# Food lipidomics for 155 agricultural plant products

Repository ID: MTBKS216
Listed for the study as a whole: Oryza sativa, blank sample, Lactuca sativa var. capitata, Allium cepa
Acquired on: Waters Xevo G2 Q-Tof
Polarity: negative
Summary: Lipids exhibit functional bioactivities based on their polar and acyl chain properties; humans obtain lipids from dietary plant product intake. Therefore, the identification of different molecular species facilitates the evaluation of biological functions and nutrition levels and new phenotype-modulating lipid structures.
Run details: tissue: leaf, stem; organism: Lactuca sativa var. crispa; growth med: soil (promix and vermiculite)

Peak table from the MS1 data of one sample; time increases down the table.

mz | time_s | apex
134.034 | 757 | 2.5e2
672.466 | 757 | 7.0e2
763.447 | 757 | 3.1e2
320.718 | 758 | 2.5e2
157.934 | 758 | 1.7e2
756.439 | 758 | 3.8e2
734.452 | 759 | 3.1e2
136.055 | 759 | 2.5e2
101.936 | 760 | 2.8e2
158.975 | 760 | 5.5e2
201.962 | 760 | 3.2e2
135.043 | 760 | 1.8e2
322.720 | 760 | 2.3e2
182.838 | 760 | 1.8e2
674.487 | 760 | 1.7e2
146.971 | 761 | 2.4e2
699.513 | 761 | 1.8e2
698.477 | 761 | 2.9e2
729.422 | 761 | 1.9e2
159.975 | 762 | 2.3e2
189.861 | 762 | 1.7e2
187.939 | 762 | 2.1e2
763.451 | 762 | 1.7e2
813.381 | 762 | 2.1e2
691.434 | 762 | 4.3e2
694.461 | 763 | 7.3e2
670.454 | 763 | 5.7e2
699.483 | 763 | 3.6e2
322.713 | 763 | 3.1e2
125.039 | 763 | 1.7e2
158.978 | 764 | 4.7e2
142.884 | 764 | 2.8e2
146.964 | 764 | 1.6e2
769.434 | 764 | 3.7e2
123.058 | 764 | 2.3e2
791.428 | 765 | 2.7e2
322.719 | 765 | 2.4e2
231.929 | 765 | 4.6e2
144.880 | 766 | 4.0e2
694.445 | 766 | 4.5e2
221.845 | 766 | 1.9e2
158.978 | 766 | 5.7e2
123.055 | 767 | 2.1e2
322.714 | 767 | 3.2e2
698.492 | 768 | 3.2e2
100.937 | 768 | 3.3e2
106.041 | 768 | 2.4e2
137.007 | 768 | 1.8e2
157.932 | 768 | 1.6e2
842.587 | 769 | 1.9e2
187.944 | 769 | 2.5e2
791.417 | 769 | 2.1e2
320.714 | 770 | 3.7e2
691.434 | 770 | 4.6e2
142.880 | 770 | 1.9e2
158.977 | 771 | 5.0e2
697.482 | 771 | 6.1e2
100.932 | 771 | 4.9e2
160.843 | 771 | 2.7e2
692.431 | 772 | 2.4e2
162.839 | 772 | 2.0e2
107.027 | 772 | 1.8e2
320.719 | 772 | 4.4e2
134.039 | 773 | 2.7e2
670.458 | 773 | 5.2e2
673.474 | 773 | 3.1e2
136.042 | 773 | 2.1e2
144.882 | 774 | 2.6e2
106.044 | 774 | 1.6e2
673.487 | 774 | 3.3e2
158.976 | 774 | 3.1e2
100.937 | 775 | 1.7e2
699.500 | 775 | 2.5e2
146.967 | 776 | 2.5e2
691.444 | 776 | 3.7e2
699.490 | 777 | 2.0e2
694.460 | 777 | 4.0e2
219.844 | 777 | 2.4e2
160.838 | 777 | 1.8e2
938.543 | 777 | 6.4e2
304.911 | 777 | 3.9e2
182.840 | 778 | 1.9e2
691.427 | 778 | 3.6e2
304.919 | 778 | 3.5e2
162.841 | 778 | 1.9e2
169.872 | 778 | 1.7e2
696.483 | 779 | 5.9e2
130.967 | 779 | 2.5e2
148.053 | 779 | 1.6e2
219.846 | 779 | 2.4e2
188.971 | 779 | 2.7e2
320.716 | 779 | 5.1e2
670.464 | 780 | 3.6e2
127.050 | 780 | 2.6e2
123.059 | 780 | 2.0e2
162.836 | 780 | 1.7e2
144.882 | 780 | 1.9e2
210.951 | 780 | 1.9e2
134.035 | 780 | 2.1e2
191.950 | 781 | 1.8e2
